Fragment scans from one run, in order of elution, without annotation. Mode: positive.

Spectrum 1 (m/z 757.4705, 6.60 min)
small peaks (≤ 8 %): 757.3635 | big peaks (> 33 %): 757.4705

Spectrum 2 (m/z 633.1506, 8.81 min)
small peaks (≤ 8 %): 357.0702 223.0657 356.0704 355.0678 207.0338 283.0515 224.0655 282.0502 301.0595 299.0601 358.0683 266.9963 225.0593 268.9940 281.0568 343.0188 287.0078 269.9902 285.0039 359.0678 286.0093 73.0445 285.0482 284.0447 373.0985 300.0614 140.0655 341.0123 198.8627 371.0986 431.0979 | big peaks (> 33 %): 633.1498

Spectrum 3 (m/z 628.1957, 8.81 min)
small peaks (≤ 8 %): 626.4004 286.0098 429.0928 372.1068 358.0700 361.0285 147.0674 149.0494 269.0002 283.0520 287.0102 373.0891 360.0297 300.0659 343.0148 342.0166 226.0434 | mid-size peaks (8–33 %): 266.9983 281.0521 299.0617 341.0185 625.3873 371.0994 285.0119 357.0684 207.0325 225.0446 359.0319 268.0000 282.0510 73.0479 224.0662 297.0825 | big peaks (> 33 %): 355.0710 223.0639 356.0730

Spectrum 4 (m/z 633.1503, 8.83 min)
small peaks (≤ 8 %): 223.0645 356.0736 283.0497 225.0643 285.0103 342.0189 224.0651 286.0073 343.0228 281.0497 80.9506 147.0693 | mid-size peaks (8–33 %): 357.0691 355.0716 | big peaks (> 33 %): 633.1493

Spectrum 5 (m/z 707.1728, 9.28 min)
small peaks (≤ 8 %): 343.0174 356.0729 73.0447 283.0454 371.0996 | mid-size peaks (8–33 %): 184.0735 357.0656 | big peaks (> 33 %): 707.1677

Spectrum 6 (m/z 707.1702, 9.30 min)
small peaks (≤ 8 %): 356.0724 299.0630 184.0739 281.0498 355.0696 223.0671 283.0495 147.0673 371.0974 225.0594 301.0593 342.0219 343.0200 184.8869 207.0345 285.0083 358.0697 268.9932 372.1096 361.0218 341.0220 431.0992 203.0902 373.0955 148.0625 431.0677 266.9982 284.0508 | mid-size peaks (8–33 %): 357.0699 | big peaks (> 33 %): 707.1693

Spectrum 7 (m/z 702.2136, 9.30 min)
small peaks (≤ 8 %): 300.0652 147.0656 286.0052 445.1213 343.0178 285.0042 207.0341 216.9244 361.0159 283.0470 361.2354 128.9519 430.0822 287.0120 298.0863 446.7131 | mid-size peaks (8–33 %): 341.0182 356.0709 184.0744 266.9997 359.0316 371.1015 299.0668 357.0678 429.0890 282.0558 342.0192 225.0478 224.0632 149.0447 431.0909 297.0826 360.0343 | big peaks (> 33 %): 355.0698 223.0638 281.0492

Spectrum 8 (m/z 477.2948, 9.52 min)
small peaks (≤ 8 %): 138.9074 363.1740 | mid-size peaks (8–33 %): 147.1164 184.8921 366.1670 310.1089 80.9475 307.1105 254.0470 | big peaks (> 33 %): 253.0425 309.1062 365.1661

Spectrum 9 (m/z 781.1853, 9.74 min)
small peaks (≤ 8 %): 431.0905 358.0714 281.0534 373.1004 299.0616 371.1032 343.0175 268.0015 432.0832 372.0959 342.0220 149.0440 286.0097 301.0603 283.0494 287.0018 225.0614 430.0836 341.0152 361.0276 285.0111 268.9967 359.0336 360.0243 448.1187 216.9217 300.0636 208.0322 165.0942 221.0823 | mid-size peaks (8–33 %): 355.0712 357.0668 356.0721 | big peaks (> 33 %): 781.1870

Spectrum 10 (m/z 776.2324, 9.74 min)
small peaks (≤ 8 %): 225.0450 342.0233 301.0571 267.9948 431.0881 73.0479 361.0276 415.0355 432.0798 300.0672 147.0673 167.0565 503.0985 446.1211 226.9481 207.0276 | mid-size peaks (8–33 %): 299.0637 357.0677 266.9987 359.0267 285.0122 429.0875 430.0850 372.1006 343.0143 224.0668 149.0440 445.1223 373.0974 297.0868 | big peaks (> 33 %): 355.0709 356.0710 281.0508 341.0185 371.1028 223.0652

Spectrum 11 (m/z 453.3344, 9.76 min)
small peaks (≤ 8 %): 450.2926 184.8905 242.8475 80.9469 205.0523 189.0441 166.1234 | mid-size peaks (8–33 %): 453.3338 188.0411 | big peaks (> 33 %): 187.0368

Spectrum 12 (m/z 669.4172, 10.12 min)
small peaks (≤ 8 %): 216.9229 80.9493 226.9515 242.9400 | big peaks (> 33 %): 669.4175

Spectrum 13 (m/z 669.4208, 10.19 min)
small peaks (≤ 8 %): 82.9477 226.9493 | mid-size peaks (8–33 %): 216.9209 | big peaks (> 33 %): 669.4142

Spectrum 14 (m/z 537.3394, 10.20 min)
small peaks (≤ 8 %): 283.2812 80.9493 281.2963 90.9765 318.7879 184.8884 256.2617 499.2782 363.7996 | mid-size peaks (8–33 %): 282.2794 | big peaks (> 33 %): 537.3367

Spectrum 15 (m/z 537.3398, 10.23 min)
small peaks (≤ 8 %): 80.9483 283.2807 184.8884 299.3055 499.2829 363.7881 361.2414 82.9464 | mid-size peaks (8–33 %): 282.2794 | big peaks (> 33 %): 537.3394

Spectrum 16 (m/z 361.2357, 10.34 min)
small peaks (≤ 8 %): 184.8935 80.9483 | big peaks (> 33 %): 361.2367

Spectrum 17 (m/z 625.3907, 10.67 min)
small peaks (≤ 8 %): 477.9937 393.9696 475.9937 413.9793 455.9911 415.9713 558.0189 290.9311 541.0112 216.9240 | mid-size peaks (8–33 %): 623.0329 540.0070 | big peaks (> 33 %): 622.0287 625.3936

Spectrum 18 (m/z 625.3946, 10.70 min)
small peaks (≤ 8 %): 477.9910 455.9882 558.0192 475.9947 541.0126 413.9783 331.9554 125.9900 | mid-size peaks (8–33 %): 623.0328 540.0058 | big peaks (> 33 %): 622.0290 625.3937

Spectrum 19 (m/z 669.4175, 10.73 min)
small peaks (≤ 8 %): 216.9216 80.9476 283.3000 184.8920 | big peaks (> 33 %): 669.4164

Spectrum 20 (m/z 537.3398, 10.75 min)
small peaks (≤ 8 %): 80.9497 156.0768 299.3137 336.8005 331.0014 256.2637 | mid-size peaks (8–33 %): 282.2805 | big peaks (> 33 %): 537.3415

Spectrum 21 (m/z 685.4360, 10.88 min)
big peaks (> 33 %): 685.4360

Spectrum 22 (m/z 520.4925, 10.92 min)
small peaks (≤ 8 %): 520.2657 520.4297 | mid-size peaks (8–33 %): 519.2649 | big peaks (> 33 %): 520.4924

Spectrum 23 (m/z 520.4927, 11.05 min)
small peaks (≤ 8 %): 90.9785 | big peaks (> 33 %): 520.4917

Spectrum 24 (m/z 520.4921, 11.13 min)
small peaks (≤ 8 %): 517.3679 | big peaks (> 33 %): 520.4916

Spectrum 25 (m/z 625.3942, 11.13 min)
small peaks (≤ 8 %): 355.0685 558.0168 393.9711 477.9880 455.9865 223.0648 281.0502 475.9949 311.9543 415.9721 | mid-size peaks (8–33 %): 623.0300 540.0065 | big peaks (> 33 %): 622.0283 625.3934

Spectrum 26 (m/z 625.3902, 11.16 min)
small peaks (≤ 8 %): 477.9889 558.0193 393.9731 475.9948 455.9857 355.0722 331.9526 | mid-size peaks (8–33 %): 623.0317 540.0063 | big peaks (> 33 %): 622.0295 625.3917

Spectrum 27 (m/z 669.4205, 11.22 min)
small peaks (≤ 8 %): 667.5503 | big peaks (> 33 %): 669.4188

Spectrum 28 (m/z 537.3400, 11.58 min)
small peaks (≤ 8 %): 299.3089 283.2821 281.2935 199.0959 256.2621 300.3093 226.9474 | mid-size peaks (8–33 %): 282.2818 | big peaks (> 33 %): 537.3398

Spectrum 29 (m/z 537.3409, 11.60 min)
small peaks (≤ 8 %): 283.2842 281.2952 299.3055 499.2789 256.2734 300.3055 | mid-size peaks (8–33 %): 282.2797 | big peaks (> 33 %): 537.3408

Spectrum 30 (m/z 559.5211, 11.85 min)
small peaks (≤ 8 %): 158.9623 | big peaks (> 33 %): 559.5171

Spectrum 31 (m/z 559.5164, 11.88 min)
small peaks (≤ 8 %): 158.9611 | big peaks (> 33 %): 559.5178

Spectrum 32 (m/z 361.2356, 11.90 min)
mid-size peaks (8–33 %): 90.9769 | big peaks (> 33 %): 361.2353

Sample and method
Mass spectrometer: maXis
Study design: Fecal samples from people with HIV who use opioids and methamphetamine were profiled by untargeted metabolomics. Each sample was run with and without a buffer, alongside blanks and standard mixes. The design mainly compares the two preparations.
Run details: run type: blank; method: C18 RP-UHPLC, Bruker maXis Impact
Project: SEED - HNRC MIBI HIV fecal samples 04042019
